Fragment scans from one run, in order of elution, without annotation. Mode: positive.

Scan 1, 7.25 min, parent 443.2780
peak_mz	norm. int.
137.0602	100.0
443.2756	22.8
223.0950	14.5
138.0624	7.7
179.0699	6.0
441.2605	4.2
177.0533	4.0
109.1031	3.8
207.1367	3.4
275.1981	3.4
441.3547	3.3
224.1030	3.3
425.2769	3.2
168.1425	3.0

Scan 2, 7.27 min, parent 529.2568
peak_mz	norm. int.
529.2554	100.0
137.0599	27.5
281.1133	10.0
527.3327	9.7
309.1042	6.4
138.0647	6.3
193.0866	5.7
167.0717	5.4
339.2933	3.5

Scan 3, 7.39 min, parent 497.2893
peak_mz	norm. int.
480.3482	100.0
481.3524	41.2
137.0597	33.0
344.2965	7.4
482.3577	7.0
163.0770	5.4
494.5636	4.3
259.0978	4.2
287.0921	3.9
326.2122	3.6
495.5688	3.5
151.0846	3.4
179.0706	3.3
246.1860	3.3

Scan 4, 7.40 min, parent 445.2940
peak_mz	norm. int.
225.1095	100.0
137.0590	48.2
443.2775	38.7
226.1113	15.2
425.2660	10.3
445.2957	8.0
177.0556	7.6
163.0742	7.0
109.1021	5.4
178.0577	5.3
203.1063	5.3
426.2722	5.0
135.1170	4.7
147.1165	4.7

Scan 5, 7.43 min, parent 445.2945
peak_mz	norm. int.
137.0604	100.0
443.2765	21.5
427.2826	12.8
138.0637	12.2
225.1131	8.9
135.1155	8.5
445.2915	7.1
428.2811	3.9
133.1030	3.7
107.0862	3.7
371.2229	3.3
409.2722	2.8
109.1011	2.8
193.1648	2.7

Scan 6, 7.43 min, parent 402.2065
peak_mz	norm. int.
402.2061	100.0
137.0599	68.9
266.1542	46.3
267.1557	8.2
387.1822	6.7
138.0626	5.8
209.0830	5.6
222.0935	5.0
330.1134	5.0
223.0989	4.8
122.0368	4.7
208.0771	3.3
210.0901	3.2
288.1002	3.2

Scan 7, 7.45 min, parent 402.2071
peak_mz	norm. int.
402.2055	100.0
137.0600	97.1
266.1542	45.9
387.1825	9.6
267.1575	9.4
222.0910	8.7
138.0635	6.5
208.0772	4.9
386.1798	4.9
223.0994	4.8
399.2949	4.6
330.1125	4.5
302.1244	4.1
210.0880	4.0

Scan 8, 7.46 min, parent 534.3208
peak_mz	norm. int.
534.3207	100.0
137.0598	45.3
398.2682	11.5
151.0763	5.2
356.2101	5.2
177.0549	4.6

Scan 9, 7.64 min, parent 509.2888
peak_mz	norm. int.
137.0601	100.0
507.3289	11.4
179.0707	10.1
138.0639	9.2
137.1299	6.7
509.2860	5.3
477.2635	3.5
507.2806	3.2
122.0350	3.1
180.0741	2.4
95.0466	2.3
217.0881	1.9
289.1363	1.7
189.0866	1.6

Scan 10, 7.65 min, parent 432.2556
peak_mz	norm. int.
432.2538	100.0
137.0590	26.5
296.2010	24.5
297.2050	5.7
414.2450	3.6
210.0911	3.4
308.2018	3.3
138.0641	2.8
224.1080	2.6
211.1314	2.1
415.2469	1.6
169.0881	1.4
252.1777	1.4
294.1812	1.3

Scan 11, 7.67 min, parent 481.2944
peak_mz	norm. int.
137.0604	100.0
478.3671	28.5
179.0701	27.6
479.3676	17.7
479.2429	11.6
138.0625	9.9
365.1733	9.2
203.0688	8.7
177.0552	7.7
363.1570	6.1
394.2740	5.6
381.1631	5.4
189.0909	5.1
221.0816	4.5

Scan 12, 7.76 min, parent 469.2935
peak_mz	norm. int.
469.2920	100.0
137.0602	25.0
283.1727	9.2
467.3475	6.2
177.1146	5.9
239.1487	5.2
467.2831	5.2
133.0841	5.2
466.3639	4.9

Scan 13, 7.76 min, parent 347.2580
peak_mz	norm. int.
137.0590	100.0
163.0766	45.1
131.0491	26.7
177.0918	17.7
191.1081	9.8
145.0651	9.3
138.0651	8.2
117.0713	5.8
132.0548	4.3
133.0619	4.1
131.0874	4.1
345.2714	4.1

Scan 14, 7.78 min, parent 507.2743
peak_mz	norm. int.
137.0597	100.0
138.0631	12.2
95.0485	9.1
343.1830	6.7
189.0888	4.9
504.3840	4.8
179.0671	3.6
151.0747	3.1
135.1178	2.9
177.0533	2.2
217.0857	2.2
180.0702	2.1

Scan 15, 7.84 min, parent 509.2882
peak_mz	norm. int.
506.3986	100.0
507.4020	73.2
422.3045	19.0
137.0596	16.4
343.1874	12.7
354.2461	11.3
368.2601	9.3
509.2866	8.6
95.0506	7.2
423.3147	4.7
420.3596	4.6
394.2759	4.0
177.0911	3.8
507.3210	3.4

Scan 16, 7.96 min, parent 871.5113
peak_mz	norm. int.
447.2517	100.0
448.2552	39.2
315.1574	28.9
465.2590	17.8
449.2554	9.7
445.2932	5.5
316.1616	5.3
275.1614	4.8
151.1109	4.7
469.2957	4.1
447.3177	3.1
466.2445	3.0

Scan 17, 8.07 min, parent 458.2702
peak_mz	norm. int.
458.2685	100.0
137.0599	59.7
455.3368	40.0
322.2135	16.1
323.2159	10.0
456.3419	8.5
69.0725	7.4
329.1694	7.1
332.1294	5.9
169.0856	5.4
138.0634	5.2

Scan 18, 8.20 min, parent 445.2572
peak_mz	norm. int.
443.3352	100.0
281.1137	91.2
151.0758	71.6
445.2561	55.0
177.0920	41.8
137.0594	38.5
152.0786	37.8
385.2329	31.5
433.1885	30.1
415.1876	28.1
229.1192	25.2
231.0730	20.2
303.2315	18.9
201.1231	17.7

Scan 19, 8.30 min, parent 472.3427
peak_mz	norm. int.
137.0596	100.0
307.1096	47.9
251.0476	34.5
363.1727	33.6
138.0622	6.3
147.1172	5.9
135.1149	4.9
364.1793	4.5
419.2310	4.4
291.2320	4.0
209.1516	3.7
287.1638	3.6
109.1012	3.5
217.0841	3.1

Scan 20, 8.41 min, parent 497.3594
peak_mz	norm. int.
494.5663	100.0
495.5731	40.8
137.0588	35.9
495.3463	13.3
203.1847	9.6
339.2315	9.4
497.3615	9.2
480.3514	6.1
189.0924	4.7
121.1012	4.6
137.1346	4.5
147.1160	4.5
358.2467	4.4
357.2395	4.3

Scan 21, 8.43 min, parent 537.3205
peak_mz	norm. int.
535.3401	100.0
371.2212	99.2
537.3183	87.5
396.2274	71.3
95.0504	56.5
189.0894	49.9
397.2345	29.3
372.2255	19.0
239.1035	15.9
534.4272	13.6
435.2518	11.8
395.2233	11.7
137.0592	7.8
316.1637	7.8

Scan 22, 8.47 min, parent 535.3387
peak_mz	norm. int.
317.1714	100.0
316.1657	58.3
137.0601	41.6
159.0420	24.6
177.0910	19.4
318.1754	8.4
277.1814	8.3
535.3406	8.0
179.0693	6.2
203.1765	5.7
123.1170	4.5
259.1663	4.4
205.1965	4.3
396.2318	4.2

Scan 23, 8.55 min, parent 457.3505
peak_mz	norm. int.
457.3506	100.0
454.3329	45.3
455.3362	31.8
137.0600	13.3
318.2785	7.0
246.1820	3.9

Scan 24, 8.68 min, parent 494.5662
peak_mz	norm. int.
494.5664	100.0
137.0616	10.7
479.3481	2.6

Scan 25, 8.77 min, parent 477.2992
peak_mz	norm. int.
477.3000	100.0
281.1184	13.8
131.0496	10.9
137.1313	7.2
461.2693	6.2
155.1437	5.7
285.1841	5.5
137.0587	5.0
91.0546	4.3
286.1893	4.1
275.1066	4.0

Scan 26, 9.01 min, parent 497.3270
peak_mz	norm. int.
494.5669	100.0
495.5702	47.2
137.0596	22.4
138.0637	2.8
411.2530	1.9
270.3177	1.8
372.2336	1.5
177.0574	1.4

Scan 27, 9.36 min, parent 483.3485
peak_mz	norm. int.
137.0594	100.0
481.3647	51.5
138.0624	12.8
135.1202	4.8
265.2172	4.4
165.0889	3.7

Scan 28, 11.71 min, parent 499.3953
peak_mz	norm. int.
499.3990	100.0
496.5750	4.4

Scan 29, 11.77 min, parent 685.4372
peak_mz	norm. int.
685.4367	100.0
452.2924	2.6

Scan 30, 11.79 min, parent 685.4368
peak_mz	norm. int.
685.4357	100.0

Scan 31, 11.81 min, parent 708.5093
peak_mz	norm. int.
607.3895	100.0
551.3279	95.7
663.4547	78.8
495.2696	60.5
664.4571	51.2
608.3940	47.5
552.3322	41.7
496.2703	20.7
609.3973	15.2
665.4582	9.2
439.2064	8.7
497.2783	6.1
706.1412	4.9
705.7876	4.5

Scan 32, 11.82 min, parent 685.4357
peak_mz	norm. int.
685.4361	100.0

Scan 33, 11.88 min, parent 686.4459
peak_mz	norm. int.
686.4459	100.0
452.2827	5.5
683.4354	5.4
684.4415	5.1
671.4502	4.5

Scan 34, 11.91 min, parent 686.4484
peak_mz	norm. int.
686.4498	100.0
670.7745	6.6
684.4379	5.6
683.4352	4.6
671.4572	4.0

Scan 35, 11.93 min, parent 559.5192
peak_mz	norm. int.
559.5169	100.0
557.4412	21.0

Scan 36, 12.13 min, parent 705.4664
peak_mz	norm. int.
705.4644	100.0
690.4559	9.3
533.3243	6.7

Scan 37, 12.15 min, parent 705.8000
peak_mz	norm. int.
705.8012	100.0
690.4644	5.7
607.3920	5.1
690.8100	5.1

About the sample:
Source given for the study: food metagenome
Mass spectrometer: maXis
Preparation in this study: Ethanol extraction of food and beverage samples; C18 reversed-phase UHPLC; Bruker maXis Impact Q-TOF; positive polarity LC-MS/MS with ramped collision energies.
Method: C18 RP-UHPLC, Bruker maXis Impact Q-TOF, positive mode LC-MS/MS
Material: food and beverage
Extract: ethanol
Title: Global Foodomics dataset 3500
